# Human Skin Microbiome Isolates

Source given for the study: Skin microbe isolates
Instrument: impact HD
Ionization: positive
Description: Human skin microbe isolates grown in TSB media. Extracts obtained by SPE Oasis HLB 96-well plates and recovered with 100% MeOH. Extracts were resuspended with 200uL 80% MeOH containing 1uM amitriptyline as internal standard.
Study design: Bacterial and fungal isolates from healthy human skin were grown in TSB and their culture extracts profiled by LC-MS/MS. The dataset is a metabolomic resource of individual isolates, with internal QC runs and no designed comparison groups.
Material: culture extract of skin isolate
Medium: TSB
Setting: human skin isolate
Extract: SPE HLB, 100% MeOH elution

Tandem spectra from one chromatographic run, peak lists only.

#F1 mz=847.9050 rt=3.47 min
TRACE (below 10%): 70.030, 115.057, 181.075, 189.066, 209.073, 229.137, 244.112, 263.124, 323.161, 360.183, 434.197, 526.232, 590.281, 677.817, 678.313, 839.394, 839.894 | MINOR (10-30%): 226.102, 341.171, 663.816, 664.318 | DOMINANT (above 70% of base peak): 847.904

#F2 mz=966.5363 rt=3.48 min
TRACE (below 10%): 169.111, 362.189, 381.205, 410.205, 459.255, 480.277, 509.277, 607.345, 608.348 | MINOR (10-30%): 263.124, 361.186, 409.202, 508.274 | DOMINANT (above 70% of base peak): 360.183

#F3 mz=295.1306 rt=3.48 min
TRACE (below 10%): 85.007, 91.022, 103.024, 105.039, 119.046, 121.056, 131.045, 148.050, 204.070, 205.082 | MINOR (10-30%): 113.005, 130.038, 222.110 | DOMINANT (above 70% of base peak): 120.052

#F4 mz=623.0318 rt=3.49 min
TRACE (below 10%): 120.053, 171.054, 269.922, 287.934, 289.930, 290.914, 329.948, 351.950, 353.946, 457.978, 478.983, 541.005 | MINOR (10-30%): 331.943, 393.963, 413.971, 415.967, 455.982, 475.990 | MAJOR (30-70%): 477.985, 558.015 | DOMINANT (above 70% of base peak): 540.004, 623.032

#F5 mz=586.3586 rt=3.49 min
TRACE (below 10%): 110.041, 120.052, 129.075, 136.049, 155.058, 169.111, 184.131, 212.128, 217.115, 226.137, 245.112, 306.207, 342.227, 376.214, 586.359 | MINOR (10-30%): 70.029, 86.063, 264.127, 324.217 | MAJOR (30-70%): 183.128, 211.125 | DOMINANT (above 70% of base peak): 263.124

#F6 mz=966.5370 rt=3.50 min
TRACE (below 10%): 169.111, 264.127, 310.128, 362.188, 381.205, 410.205, 459.255, 480.277, 509.276, 607.344, 608.347 | MINOR (10-30%): 263.124, 361.186, 409.202, 508.273 | DOMINANT (above 70% of base peak): 360.183

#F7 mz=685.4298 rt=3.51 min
TRACE (below 10%): 70.029, 86.064, 325.220, 358.204, 427.265, 456.263 | MINOR (10-30%): 184.131, 212.128, 229.137, 246.115, 342.171, 442.305, 455.260, 568.348, 685.430 | MAJOR (30-70%): 217.115, 231.153, 245.112, 324.217, 441.301 | DOMINANT (above 70% of base peak): 183.128, 211.125

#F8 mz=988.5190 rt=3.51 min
TRACE (below 10%): 169.112, 189.066, 263.124, 264.127, 361.186, 362.188, 381.205, 409.202, 410.204, 459.255, 480.276, 508.273, 509.276, 607.344, 608.346, 841.451, 944.490, 960.457, 961.460, 962.463 | MAJOR (30-70%): 360.182 | DOMINANT (above 70% of base peak): 988.518

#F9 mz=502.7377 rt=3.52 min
TRACE (below 10%): 381.175, 474.198, 493.733 | MINOR (10-30%): 177.080, 287.126, 323.156, 358.659, 371.666, 380.673, 396.694, 397.197, 407.689, 420.195, 420.697, 430.203, 480.725, 481.227 | MAJOR (30-70%): 120.052, 407.187, 429.703 | DOMINANT (above 70% of base peak): 429.201, 502.737

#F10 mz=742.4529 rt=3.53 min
MINOR (10-30%): 127.059, 212.129, 217.115, 245.112, 284.126, 302.138, 370.204, 371.200, 399.195, 442.305, 484.288, 512.284, 597.376, 625.371, 626.374 | MAJOR (30-70%): 155.057, 231.153, 324.217, 742.452 | DOMINANT (above 70% of base peak): 183.128, 211.125, 441.302

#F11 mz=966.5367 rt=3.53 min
TRACE (below 10%): 169.111, 264.127, 310.128, 362.188, 381.205, 410.205, 459.255, 480.277, 509.276, 607.345, 608.347 | MINOR (10-30%): 263.124, 361.186, 409.201, 508.273 | DOMINANT (above 70% of base peak): 360.183

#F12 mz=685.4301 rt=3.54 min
TRACE (below 10%): 246.115 | MINOR (10-30%): 70.030, 86.063, 184.131, 185.143, 190.087, 212.128, 229.137, 336.218, 342.171, 354.211, 442.305, 455.261, 568.347, 685.430 | MAJOR (30-70%): 217.115, 231.153, 245.112, 324.217, 441.301 | DOMINANT (above 70% of base peak): 183.128, 211.125

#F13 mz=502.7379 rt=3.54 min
TRACE (below 10%): 159.068, 185.143, 211.126, 407.689, 450.265 | MINOR (10-30%): 70.029, 120.052, 188.050, 205.078, 303.140, 352.195, 379.190, 382.133, 407.187, 429.201, 429.703, 478.261, 502.738 | MAJOR (30-70%): 183.128, 266.098 | DOMINANT (above 70% of base peak): 302.137, 351.193

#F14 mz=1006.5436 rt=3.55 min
TRACE (below 10%): 327.192, 382.132, 417.189, 451.270, 529.274, 660.373, 706.398, 989.517 | MINOR (10-30%): 266.099, 303.141, 352.196, 380.193, 416.186, 479.265, 591.349, 592.352, 705.395 | MAJOR (30-70%): 302.138, 351.193, 379.190, 450.266 | DOMINANT (above 70% of base peak): 478.262

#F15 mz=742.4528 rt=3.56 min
MINOR (10-30%): 127.059, 189.066, 212.128, 231.153, 245.112, 284.126, 302.138, 370.203, 371.201, 399.195, 442.305, 484.288, 512.283, 597.374, 625.372, 626.374, 742.451 | MAJOR (30-70%): 155.057, 324.217 | DOMINANT (above 70% of base peak): 183.128, 211.125, 441.301

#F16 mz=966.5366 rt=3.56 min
TRACE (below 10%): 169.110, 189.066, 195.091, 197.107, 264.128, 296.186, 310.127, 351.191, 362.189, 381.207, 410.204, 459.256, 478.262, 480.278, 509.277, 607.343, 608.349 | MINOR (10-30%): 263.124, 361.185, 409.201, 508.273 | DOMINANT (above 70% of base peak): 360.183

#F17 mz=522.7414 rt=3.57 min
MINOR (10-30%): 132.053, 160.071, 324.157, 337.165, 349.653, 358.668, 372.164, 373.159, 381.671, 429.205, 430.698, 478.265 | MAJOR (30-70%): 301.142, 323.654, 336.663, 358.166, 372.659, 381.170, 430.200 | DOMINANT (above 70% of base peak): 159.068, 429.699, 522.742

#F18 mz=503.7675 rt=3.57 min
TRACE (below 10%): 197.107 | MINOR (10-30%): 70.029, 86.063, 159.067, 185.144, 188.049, 205.078, 211.125, 229.137, 263.125, 267.102, 303.140, 352.197, 360.183, 382.132, 450.264, 478.260 | MAJOR (30-70%): 183.128, 266.098, 379.189 | DOMINANT (above 70% of base peak): 302.137, 351.193

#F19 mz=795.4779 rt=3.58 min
MINOR (10-30%): 70.029, 227.085, 308.148, 324.217, 421.237, 478.263, 496.273, 566.316, 680.895 | MAJOR (30-70%): 86.063, 183.128, 199.088, 209.073, 211.125, 280.152, 326.160, 393.242, 439.250, 441.301, 680.394 | DOMINANT (above 70% of base peak): 231.153, 795.476

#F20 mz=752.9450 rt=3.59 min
TRACE (below 10%): 70.029, 195.092, 197.108, 211.125, 264.128, 308.185, 362.189, 459.256, 638.351, 751.438 | MINOR (10-30%): 361.185 | MAJOR (30-70%): 263.124 | DOMINANT (above 70% of base peak): 360.182

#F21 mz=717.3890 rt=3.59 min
TRACE (below 10%): 189.067, 197.109, 292.117, 382.208, 472.287, 555.327, 682.392 | MINOR (10-30%): 169.111, 246.100, 310.128, 342.171, 381.205, 410.204, 455.260, 480.278, 509.277, 584.326, 607.346 | MAJOR (30-70%): 409.201, 508.273, 583.323 | DOMINANT (above 70% of base peak): 245.097

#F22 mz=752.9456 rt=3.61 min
TRACE (below 10%): 70.029, 126.027, 183.128, 195.092, 197.108, 211.126, 264.127, 308.185, 362.188, 409.238, 459.254, 537.301, 638.352, 751.439 | MINOR (10-30%): 361.186 | MAJOR (30-70%): 263.124 | DOMINANT (above 70% of base peak): 360.183

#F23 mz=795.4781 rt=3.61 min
MINOR (10-30%): 209.073, 308.148, 324.216, 680.393, 680.894 | MAJOR (30-70%): 86.063, 169.111, 183.127, 189.067, 197.109, 199.087, 211.125, 227.084, 280.152, 326.160, 393.242, 421.238, 439.250, 441.302, 478.261 | DOMINANT (above 70% of base peak): 231.153, 795.476

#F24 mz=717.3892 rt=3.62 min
TRACE (below 10%): 171.053, 227.084, 229.139 | MINOR (10-30%): 70.029, 86.064, 120.052, 169.110, 246.100, 310.129, 342.170, 381.204, 410.203, 455.261, 480.277, 509.275, 584.316, 607.346 | MAJOR (30-70%): 189.067, 409.201, 508.273, 583.324 | DOMINANT (above 70% of base peak): 245.097

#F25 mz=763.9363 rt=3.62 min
TRACE (below 10%): 70.029, 86.063, 120.052, 126.028, 129.076, 169.112, 189.066, 197.108, 212.126, 213.104, 264.127, 308.184, 708.902 | MINOR (10-30%): 183.128, 211.125, 263.125, 361.186, 708.395, 763.935 | MAJOR (30-70%): 707.393, 707.894 | DOMINANT (above 70% of base peak): 360.182

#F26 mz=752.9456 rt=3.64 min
TRACE (below 10%): 70.029, 126.027, 183.128, 195.092, 197.109, 211.125, 264.128, 308.184, 362.188, 409.237, 459.255, 537.300, 638.351, 751.437 | MINOR (10-30%): 361.185 | MAJOR (30-70%): 263.124 | DOMINANT (above 70% of base peak): 360.182

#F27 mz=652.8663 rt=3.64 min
MINOR (10-30%): 197.107, 226.102, 227.085, 245.109, 292.116, 296.183, 410.204, 427.265, 456.262, 480.278, 509.275, 584.325, 607.344 | MAJOR (30-70%): 116.041, 169.111, 310.128, 342.171, 381.205, 455.260, 508.273, 583.322 | DOMINANT (above 70% of base peak): 409.201

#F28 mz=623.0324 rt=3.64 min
TRACE (below 10%): 125.963, 269.922, 287.934, 289.930, 290.915, 329.945, 351.951, 353.947, 373.955, 395.959, 457.978, 541.007 | MINOR (10-30%): 331.944, 393.963, 413.970, 415.966, 455.982, 475.990 | MAJOR (30-70%): 477.985, 558.016 | DOMINANT (above 70% of base peak): 540.004, 623.031

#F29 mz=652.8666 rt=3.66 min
MINOR (10-30%): 70.029, 86.063, 120.052, 197.108, 226.101, 245.107, 410.204, 427.265, 480.279, 509.276, 584.328, 607.343 | MAJOR (30-70%): 116.041, 169.111, 227.085, 310.128, 342.171, 381.205, 455.260, 583.323 | DOMINANT (above 70% of base peak): 409.201, 508.273

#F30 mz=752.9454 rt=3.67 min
TRACE (below 10%): 86.063, 120.054, 183.127, 189.066, 195.092, 197.108, 211.125, 264.126, 362.190, 409.236, 459.255, 638.353, 751.438 | MINOR (10-30%): 361.185 | MAJOR (30-70%): 263.124 | DOMINANT (above 70% of base peak): 360.182

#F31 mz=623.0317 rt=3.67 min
TRACE (below 10%): 125.964, 269.923, 289.930, 290.913, 353.947, 373.954, 395.959, 457.976, 541.006, 559.016 | MINOR (10-30%): 331.944, 351.950, 393.963, 413.969, 415.966, 455.982, 475.989 | MAJOR (30-70%): 477.985, 558.015 | DOMINANT (above 70% of base peak): 540.004, 623.032

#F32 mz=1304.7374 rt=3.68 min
TRACE (below 10%): 189.066, 342.171, 344.170, 409.200, 456.264, 472.287, 480.274, 509.279, 585.324, 601.336, 608.348, 682.388, 797.467, 926.501 | MINOR (10-30%): 455.260, 508.274, 584.321, 607.344, 700.387 | MAJOR (30-70%): 583.324, 699.389 | DOMINANT (above 70% of base peak): 698.388

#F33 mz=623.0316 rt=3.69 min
TRACE (below 10%): 269.922, 287.934, 289.930, 290.915, 291.926, 329.947, 351.950, 353.946, 373.956, 395.959, 457.980, 541.007 | MINOR (10-30%): 331.943, 393.963, 413.970, 415.966, 455.983, 475.988 | MAJOR (30-70%): 477.984, 558.015 | DOMINANT (above 70% of base peak): 540.004, 623.032

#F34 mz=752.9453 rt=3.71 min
TRACE (below 10%): 70.029, 120.052, 129.075, 143.056, 145.073, 155.057, 169.110, 171.054, 183.128, 197.110, 199.089, 211.129, 229.136, 264.126, 296.185, 459.254, 638.354 | MINOR (10-30%): 86.063, 189.066, 361.186 | MAJOR (30-70%): 263.124 | DOMINANT (above 70% of base peak): 360.183

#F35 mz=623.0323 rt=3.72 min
TRACE (below 10%): 269.922, 287.935, 289.930, 290.914, 329.946, 333.940, 351.950, 353.946, 373.955, 395.958, 457.980, 541.006 | MINOR (10-30%): 331.943, 393.963, 413.970, 415.966, 455.983, 475.989 | MAJOR (30-70%): 477.984, 558.015 | DOMINANT (above 70% of base peak): 540.004, 623.032

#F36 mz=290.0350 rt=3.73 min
TRACE (below 10%): 105.003, 131.042, 132.020, 133.000, 158.036, 159.065, 217.988, 226.107, 243.133, 246.024 | MINOR (10-30%): 130.037, 144.020, 160.016, 199.001, 210.036, 211.041, 216.997, 226.998, 245.030, 290.034 | DOMINANT (above 70% of base peak): 215.993, 244.026

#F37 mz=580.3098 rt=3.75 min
MINOR (10-30%): 84.011, 167.059, 170.114, 195.056, 197.108, 213.068, 338.125, 409.200, 424.207, 424.875, 500.280 | MAJOR (30-70%): 70.029, 118.058, 231.153 | DOMINANT (above 70% of base peak): 86.063, 169.111

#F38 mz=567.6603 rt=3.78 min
MINOR (10-30%): 70.029, 118.057, 143.057, 155.057, 170.114, 183.128, 189.065, 197.109, 231.153, 232.157, 284.116, 409.199, 449.233, 510.799, 511.302, 565.366 | MAJOR (30-70%): 86.064, 120.051, 171.054, 338.124, 437.198 | DOMINANT (above 70% of base peak): 169.110

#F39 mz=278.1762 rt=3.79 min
TRACE (below 10%): 141.044, 206.085, 219.094, 234.119 | MINOR (10-30%): 115.025, 129.043, 192.071, 193.079, 217.082, 278.176 | MAJOR (30-70%): 91.022, 105.039, 117.041, 155.061, 178.056, 179.063, 203.066, 204.073, 205.081, 218.090, 233.115 | DOMINANT (above 70% of base peak): 191.065

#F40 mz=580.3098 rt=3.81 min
MINOR (10-30%): 84.011, 110.040, 120.052, 129.075, 143.055, 155.058, 167.058, 171.053, 183.129, 189.068, 197.108, 230.139, 231.153, 240.123, 263.125, 424.205, 577.334 | MAJOR (30-70%): 70.030, 86.064, 169.111, 239.122 | DOMINANT (above 70% of base peak): 229.137

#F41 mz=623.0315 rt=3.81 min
TRACE (below 10%): 269.922, 273.119, 287.934, 289.930, 290.915, 329.946, 351.951, 353.946, 373.955, 457.978, 478.983, 541.006 | MINOR (10-30%): 331.943, 393.963, 413.970, 415.966, 455.982, 475.989 | MAJOR (30-70%): 477.984, 558.015 | DOMINANT (above 70% of base peak): 540.004, 623.031

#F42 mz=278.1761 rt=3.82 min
TRACE (below 10%): 84.047, 141.044, 219.094, 234.118 | MINOR (10-30%): 115.025, 129.043, 178.055, 192.070, 193.080, 217.083, 278.176 | MAJOR (30-70%): 91.022, 105.039, 117.041, 155.061, 179.063, 203.065, 204.073, 205.081, 218.090, 233.115 | DOMINANT (above 70% of base peak): 191.065

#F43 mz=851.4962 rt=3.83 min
TRACE (below 10%): 310.200, 442.303 | MINOR (10-30%): 70.029, 86.063, 189.066, 197.107, 211.126, 324.217, 410.206, 438.200, 551.287, 607.305, 630.841, 679.367 | MAJOR (30-70%): 169.110, 183.127, 231.153, 338.124, 409.201, 441.302, 550.286 | DOMINANT (above 70% of base peak): 437.196

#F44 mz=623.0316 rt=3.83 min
TRACE (below 10%): 269.922, 287.935, 289.929, 291.926, 311.936, 329.948, 351.951, 353.944, 373.955, 395.959, 457.978, 541.006 | MINOR (10-30%): 331.942, 393.963, 413.969, 415.966, 455.982, 475.989 | MAJOR (30-70%): 477.985, 558.015 | DOMINANT (above 70% of base peak): 540.004, 623.031

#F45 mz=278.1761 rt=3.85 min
TRACE (below 10%): 206.084, 234.119 | MINOR (10-30%): 115.025, 129.042, 141.044, 192.070, 193.080, 217.083, 219.094, 278.175 | MAJOR (30-70%): 91.022, 105.039, 117.041, 155.061, 178.056, 179.063, 203.066, 204.073, 205.081, 218.090, 233.115 | DOMINANT (above 70% of base peak): 191.065

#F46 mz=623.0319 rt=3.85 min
TRACE (below 10%): 125.964, 269.923, 287.933, 289.931, 290.914, 291.926, 329.947, 351.951, 353.946, 395.959, 457.977, 541.006 | MINOR (10-30%): 331.943, 393.963, 413.969, 415.966, 455.982, 475.989 | MAJOR (30-70%): 477.984, 558.014 | DOMINANT (above 70% of base peak): 540.003, 623.031

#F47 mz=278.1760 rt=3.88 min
TRACE (below 10%): 84.047, 141.044, 219.094, 234.118 | MINOR (10-30%): 115.025, 129.042, 192.070, 193.079, 217.082, 278.175 | MAJOR (30-70%): 91.022, 105.039, 117.041, 155.061, 178.056, 179.062, 203.066, 204.073, 205.081, 218.091, 233.115 | DOMINANT (above 70% of base peak): 191.064

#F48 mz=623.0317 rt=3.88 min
TRACE (below 10%): 269.922, 287.936, 289.930, 290.914, 329.948, 333.940, 351.951, 373.956, 395.958, 457.977, 541.007, 559.017 | MINOR (10-30%): 331.943, 393.962, 413.970, 415.965, 455.982, 475.988 | MAJOR (30-70%): 477.984, 558.015 | DOMINANT (above 70% of base peak): 540.003, 623.032

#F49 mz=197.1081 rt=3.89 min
TRACE (below 10%): 68.013, 81.038, 100.045, 112.000, 125.044, 134.969, 149.081, 150.946, 155.052 | MINOR (10-30%): 70.030, 72.046, 98.944, 132.931, 141.112, 153.041, 197.109 | MAJOR (30-70%): 98.028, 124.084, 169.111 | DOMINANT (above 70% of base peak): 154.049

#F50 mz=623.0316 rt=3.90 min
TRACE (below 10%): 269.922, 287.935, 289.930, 290.914, 311.935, 329.947, 333.939, 353.945, 373.956, 457.980, 541.006 | MINOR (10-30%): 331.943, 351.951, 393.963, 413.970, 415.966, 455.981, 475.990 | MAJOR (30-70%): 477.984, 558.014 | DOMINANT (above 70% of base peak): 540.003, 623.031

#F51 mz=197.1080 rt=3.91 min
TRACE (below 10%): 92.987, 98.944, 106.978, 107.966, 111.997, 116.955, 125.091, 137.042, 150.945, 151.098, 155.006, 195.089 | MINOR (10-30%): 72.045, 100.044, 141.113, 153.042, 169.110, 197.109 | MAJOR (30-70%): 70.030, 98.028, 124.085 | DOMINANT (above 70% of base peak): 154.048

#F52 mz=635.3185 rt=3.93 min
TRACE (below 10%): 70.029, 183.127, 194.043, 213.047, 254.114, 283.112, 290.100, 375.195, 379.167, 403.189, 408.169 | MINOR (10-30%): 165.043, 282.110, 311.110, 407.164 | MAJOR (30-70%): 310.107 | DOMINANT (above 70% of base peak): 193.040

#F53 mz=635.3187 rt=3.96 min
TRACE (below 10%): 70.028, 86.062, 110.041, 120.052, 129.076, 130.974, 155.057, 165.043, 194.043, 213.048, 283.112, 290.099, 375.194, 379.168, 380.173, 403.192, 408.167 | MINOR (10-30%): 282.109, 311.110, 407.165 | MAJOR (30-70%): 310.106 | DOMINANT (above 70% of base peak): 193.040

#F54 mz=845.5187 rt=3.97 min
TRACE (below 10%): 86.064, 110.041, 189.066, 199.160, 205.076, 285.185, 319.138, 341.172, 397.272, 431.224, 451.238, 714.422 | MINOR (10-30%): 120.053, 171.054, 227.157, 279.156, 284.183, 318.133, 369.275 | MAJOR (30-70%): 450.238, 845.517 | DOMINANT (above 70% of base peak): 449.234

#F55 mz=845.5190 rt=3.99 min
TRACE (below 10%): 70.030, 86.026, 169.111, 177.081, 199.088, 205.077, 290.135, 369.276, 451.242, 601.339 | MINOR (10-30%): 86.064, 120.052, 129.076, 171.054, 199.159, 227.159, 279.156, 318.133, 450.239 | MAJOR (30-70%): 284.183, 845.520 | DOMINANT (above 70% of base peak): 449.234

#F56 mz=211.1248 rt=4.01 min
TRACE (below 10%): 81.035, 110.035, 126.102, 155.054, 169.053, 194.097 | MINOR (10-30%): 72.009, 86.064, 92.988, 111.997, 114.062, 127.060, 153.041, 155.130, 183.127, 193.056, 197.096 | MAJOR (30-70%): 70.029, 98.028, 138.101, 211.125 | DOMINANT (above 70% of base peak): 154.049

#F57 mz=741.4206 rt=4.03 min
TRACE (below 10%): 110.040, 155.056, 183.127, 189.066, 207.095, 227.098, 606.327 | MINOR (10-30%): 70.029, 86.064, 120.052, 127.059, 129.074, 171.054, 256.100, 263.125, 284.099, 381.155, 465.243, 493.240 | MAJOR (30-70%): 255.097 | DOMINANT (above 70% of base peak): 283.095, 380.153

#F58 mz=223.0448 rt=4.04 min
TRACE (below 10%): 73.011, 91.024, 130.974, 132.987, 148.987, 150.999, 162.941, 164.963, 169.012, 180.958, 189.001, 191.981, 192.979, 196.955, 198.933, 208.013, 210.991, 214.968 | MINOR (10-30%): 209.994 | MAJOR (30-70%): 207.013 | DOMINANT (above 70% of base peak): 190.981, 208.992

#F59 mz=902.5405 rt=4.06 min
TRACE (below 10%): 70.029, 86.063, 129.075, 171.090, 183.127, 228.116, 284.182, 341.173, 352.252, 427.302, 451.240, 454.302, 562.323 | MINOR (10-30%): 120.051, 171.054, 279.157, 318.131, 341.209, 426.300, 450.237, 902.537 | DOMINANT (above 70% of base peak): 449.234

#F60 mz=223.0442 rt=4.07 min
TRACE (below 10%): 73.010, 91.023, 98.943, 130.974, 132.986, 148.986, 150.999, 162.948, 164.962, 170.990, 191.982, 192.975, 194.977, 196.955, 198.971, 208.016, 210.992 | MINOR (10-30%): 169.011, 209.994 | MAJOR (30-70%): 190.980, 207.013 | DOMINANT (above 70% of base peak): 208.992

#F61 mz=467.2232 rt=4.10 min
TRACE (below 10%): 70.029, 84.010, 110.042, 120.053, 129.075, 130.037, 130.975, 148.989, 156.057, 228.100, 236.093, 439.226 | MINOR (10-30%): 84.047, 199.103, 207.093, 235.090, 256.099, 297.167, 324.159 | MAJOR (30-70%): 227.099, 255.096 | DOMINANT (above 70% of base peak): 296.163

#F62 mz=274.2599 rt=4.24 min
TRACE (below 10%): 88.042, 102.061, 105.040, 112.962, 127.057, 130.975, 138.101, 148.985, 205.079, 230.231 | MINOR (10-30%): 106.056, 256.247 | DOMINANT (above 70% of base peak): 274.260

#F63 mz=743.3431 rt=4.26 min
TRACE (below 10%): 70.029, 120.052, 129.074, 227.100, 296.159, 303.101, 324.157, 325.166, 344.167, 352.154, 364.141, 372.164, 481.209, 739.491 | MINOR (10-30%): 207.092, 236.093, 255.098, 264.127, 283.094, 740.498 | DOMINANT (above 70% of base peak): 235.090, 263.123
